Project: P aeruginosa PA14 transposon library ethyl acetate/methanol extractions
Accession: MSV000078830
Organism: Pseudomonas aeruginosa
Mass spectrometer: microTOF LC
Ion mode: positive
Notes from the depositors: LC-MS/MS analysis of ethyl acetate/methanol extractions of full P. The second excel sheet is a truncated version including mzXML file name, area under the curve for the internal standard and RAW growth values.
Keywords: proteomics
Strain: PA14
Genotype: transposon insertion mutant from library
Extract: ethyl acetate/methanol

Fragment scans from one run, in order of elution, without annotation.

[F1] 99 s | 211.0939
strong (>30%): 168.070 183.093
medium (5-30%): 81.045 98.052 169.080 182.093 185.012 195.090 196.064

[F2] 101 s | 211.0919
strong (>30%): 168.068 183.094 196.067 197.068
medium (5-30%): 84.960 169.069 184.094 192.013 198.075

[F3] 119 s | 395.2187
strong (>30%): 110.074 155.094 249.102 266.123
medium (5-30%): 70.068 72.081 116.074 126.052 138.129 176.088 181.097 188.847 193.106 195.117 199.104 208.111 211.083 216.133 217.122 218.129 218.972 219.047 221.099 226.122 227.111 245.169 248.114 267.128 302.159 303.176 322.181 327.182 328.151 334.184 346.157 363.176

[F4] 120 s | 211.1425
strong (>30%): 168.069 196.063 197.070
medium (5-30%): 81.056 98.045 99.059 113.059 123.036 138.129 140.053 141.058 143.064 154.068 155.156 163.084 166.076 167.154 169.072 182.083 183.097 192.066 193.066 195.126

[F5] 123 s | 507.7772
strong (>30%): 217.119 266.127 314.172
medium (5-30%): 70.067 110.073 155.094 163.085 181.095 183.148 191.083 199.112 208.106 209.100 218.122 223.125 235.118 237.117 246.125 249.101 263.134 300.145 318.148 327.157 328.182 328.688 345.168 346.156 363.176 364.173 446.215 448.258 473.225 474.208 475.213 476.255 491.234

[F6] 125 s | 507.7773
strong (>30%): 217.118 314.174 363.177
medium (5-30%): 110.072 138.066 155.093 166.060 181.098 183.153 191.084 208.107 209.092 218.117 223.112 235.120 237.113 244.132 246.119 249.096 252.170 266.124 272.144 286.142 296.168 300.146 328.173 339.198 342.193 345.165 346.155 364.182 446.212 473.229 474.220 475.213 491.238

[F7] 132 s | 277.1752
strong (>30%): 70.068 84.046 86.097 169.136 183.151 211.144
medium (5-30%): 71.068 72.081 97.089 98.060 122.087 130.053 136.098 139.089 147.078 153.141 158.012 167.146 170.142 175.125 180.110 181.131 184.151 185.021 185.088 194.161 195.132 197.129 212.145 220.149 227.108 228.101 244.129 245.149 260.029 264.207

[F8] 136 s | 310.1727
strong (>30%): 147.114 217.135 244.167
medium (5-30%): 70.065 71.067 84.083 101.105 104.054 120.081 121.078 130.089 177.012 218.143 226.160 228.132 236.132 245.160 246.162 300.178
weak (<5%): 85.064 98.061 115.091 118.137 127.056 148.113 160.158 165.076 168.931 181.103 189.083 199.130 204.068 227.146 229.055 260.132 263.140

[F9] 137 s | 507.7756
strong (>30%): 155.093 217.118 266.126 314.170
medium (5-30%): 70.066 166.063 167.134 181.094 183.153 191.078 198.066 198.129 209.101 215.126 218.124 232.123 237.119 252.175 263.134 273.156 276.108 285.122 289.118 295.186 315.166 318.156 345.165 346.155 347.170 363.183 376.164 397.821 446.233 473.232 474.215 491.230

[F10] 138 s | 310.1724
strong (>30%): 84.083 120.083 147.114 217.134 244.167
medium (5-30%): 70.067 102.095 103.057 104.054 116.070 119.074 121.086 129.103 130.088 153.052 153.110 157.116 165.059 181.104 182.130 196.142 209.125 218.145 226.156 227.137 245.173 255.109 282.009 300.178
weak (<5%): 125.073 172.068 201.146 210.057 221.140 228.120 303.124

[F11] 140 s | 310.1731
strong (>30%): 120.084 147.114 217.133 244.165
medium (5-30%): 70.067 84.081 91.054 104.055 125.070 129.113 130.086 131.051 148.120 149.126 195.117 199.140 209.131 218.141 226.152 245.163 268.066 300.176 301.181
weak (<5%): 115.087 116.060 121.080 153.107 154.109 168.078 215.121 219.159 227.149 228.128 255.138 280.106 284.099

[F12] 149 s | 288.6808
strong (>30%): 110.071 116.074 178.137 223.156 251.147 252.155
medium (5-30%): 83.060 86.096 132.069 163.075 164.037 166.060 167.080 176.105 178.061 190.040 196.053 199.090 208.057 210.167 211.157 221.118 227.091 230.166 232.084 234.134 235.056 239.148 246.068 246.138 252.088 260.091 264.126 274.206 281.067 287.084

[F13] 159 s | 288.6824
strong (>30%): 110.072 116.072 178.132 223.160
medium (5-30%): 70.061 83.060 86.099 93.044 95.065 111.075 132.054 149.103 156.092 160.077 166.109 172.068 179.129 181.105 183.156 190.136 193.136 194.121 200.080 206.130 207.129 211.166 222.152 224.157 228.159 245.141 251.149 253.056 274.143 286.177

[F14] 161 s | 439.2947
strong (>30%): 183.150 211.144 229.155
medium (5-30%): 70.066 86.098 116.072 184.149 212.146 324.230 326.206 327.210
weak (<5%): 87.104 98.062 126.056 181.124 185.154 193.123 197.161 213.145 215.140 224.171 225.074 226.155 227.154 230.158 233.037 270.084 276.137 279.155 325.242 332.048 408.185

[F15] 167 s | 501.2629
strong (>30%): 136.078 155.083 217.137 230.114 245.132 261.121 337.223
medium (5-30%): 70.066 120.079 133.059 183.152 188.138 200.113 204.143 213.089 214.090 224.131 229.098 231.120 233.130 240.180 251.153 252.138 269.157 273.124 290.155 301.192 318.141 329.192 338.221 339.230 365.226 371.214 390.191 399.200 408.194

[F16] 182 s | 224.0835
strong (>30%): 179.062 207.056
medium (5-30%): 152.050 153.050 170.055 171.056 180.063 197.071
weak (<5%): 101.953 119.087 120.035 128.049 154.055 158.966 177.011 178.039 181.073 183.083 190.057 196.097 198.075 208.056 222.181

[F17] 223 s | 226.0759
strong (>30%): 179.062 180.067
medium (5-30%): 77.039 154.060 181.074 184.056 207.056 212.056
weak (<5%): 153.053 156.063 168.070 170.060 174.982 182.076 183.066 190.198 199.090 208.069 209.069

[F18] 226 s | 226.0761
strong (>30%): 179.061 180.070
medium (5-30%): 153.051 174.999 179.926 181.076 197.071 207.054 208.066 212.061 213.056
weak (<5%): 116.975 152.052 165.125 182.063 183.066 184.068 187.055 214.047 226.074

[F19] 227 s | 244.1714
strong (>30%): 159.069 244.169
medium (5-30%): 172.075 173.083 175.066 184.077 242.153
weak (<5%): 118.060 130.069 144.049 146.060 149.882 158.060 160.074 161.075 168.078 170.059 174.083 183.066 185.084 186.087 187.098 199.099 214.122 229.055 233.943

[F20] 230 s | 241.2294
strong (>30%): 159.070 172.076 184.077 185.085
medium (5-30%): 145.057 160.074 162.043 168.081 173.078 186.097 198.090 200.102
weak (<5%): 93.056 130.066 146.052 156.087 158.076 175.074 177.045 180.086 183.069 187.081 188.099 227.091

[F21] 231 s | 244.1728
strong (>30%): 159.069 244.171
medium (5-30%): 160.072 172.076
weak (<5%): 130.066 146.059 158.059 173.082 175.063 184.077 185.080 186.089 242.151

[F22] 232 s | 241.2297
strong (>30%): 159.068 172.077
medium (5-30%): 146.060 158.060 160.072 168.081 173.081 184.074 185.077 198.087
weak (<5%): 105.033 111.061 130.069 154.070 162.059 176.071 181.080

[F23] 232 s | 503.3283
strong (>30%): 244.169 260.167
medium (5-30%): 156.118 175.049 183.161 242.146 245.167 246.178 269.038 341.853 356.238 370.122 394.079
weak (<5%): 160.078 225.117 261.183

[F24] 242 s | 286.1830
strong (>30%): 184.077 198.091 286.180
medium (5-30%): 146.062 158.060 159.071 160.073 162.055 172.075 175.064 183.066 185.083 188.070 196.074 197.080 199.096 200.073 202.090 226.125 284.199
weak (<5%): 77.039 120.042 132.086 145.048 156.082 166.068 171.074 173.084 174.057 186.064 198.964 211.074 212.110 240.141 265.110 269.916

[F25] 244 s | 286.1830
strong (>30%): 159.069 184.074 198.092 286.183
medium (5-30%): 130.059 140.051 143.071 144.049 146.059 155.077 156.076 158.060 160.072 162.054 170.093 172.076 174.052 175.064 176.071 181.088 183.063 185.083 186.057 188.111 189.077 196.070 199.098 201.076 212.109 226.122 231.735 238.912 240.132 270.181 284.222
weak (<5%): 100.070

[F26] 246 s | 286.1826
strong (>30%): 159.070 184.076 198.094 286.181
medium (5-30%): 132.047 145.053 156.079 158.063 160.073 162.055 171.063 172.075 173.083 174.056 175.061 176.073 183.067 185.083 188.072 196.080 199.097 200.079 212.099 226.115 227.130 240.141 268.173 270.183 284.204
weak (<5%): 146.059 147.063 177.041 194.094 201.091 228.140 258.951

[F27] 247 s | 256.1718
strong (>30%): 159.070 175.064 184.072 186.058
medium (5-30%): 118.067 146.065 147.071 158.060 162.051 172.077 173.085 174.050 176.067 185.081 187.064 188.075 189.083 193.039 197.054 198.093 200.063 201.074 203.094 213.070 214.122

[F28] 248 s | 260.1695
strong (>30%): 175.065 260.167
medium (5-30%): 146.061 147.070 176.068 188.072
weak (<5%): 189.076

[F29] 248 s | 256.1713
strong (>30%): 146.060 147.070 159.068 172.077 175.063 184.077 186.055 256.170
medium (5-30%): 93.080 115.053 130.884 132.039 168.084 173.081 174.059 178.967 185.086 187.071 188.070 189.079 196.088 198.089 200.096 202.081 210.075 238.134 243.067 252.944

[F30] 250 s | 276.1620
strong (>30%): 159.068 175.063 274.184 276.161
medium (5-30%): 133.045 146.063 147.067 158.062 160.070 162.053 172.074 176.070 186.093 188.072 189.077 190.075 202.086 214.122 273.205
weak (<5%): 105.072 129.068 132.047 144.054 163.053 173.077 174.075 178.055 191.051 200.107 201.110 203.085 205.079 206.057 216.082 229.132 258.151
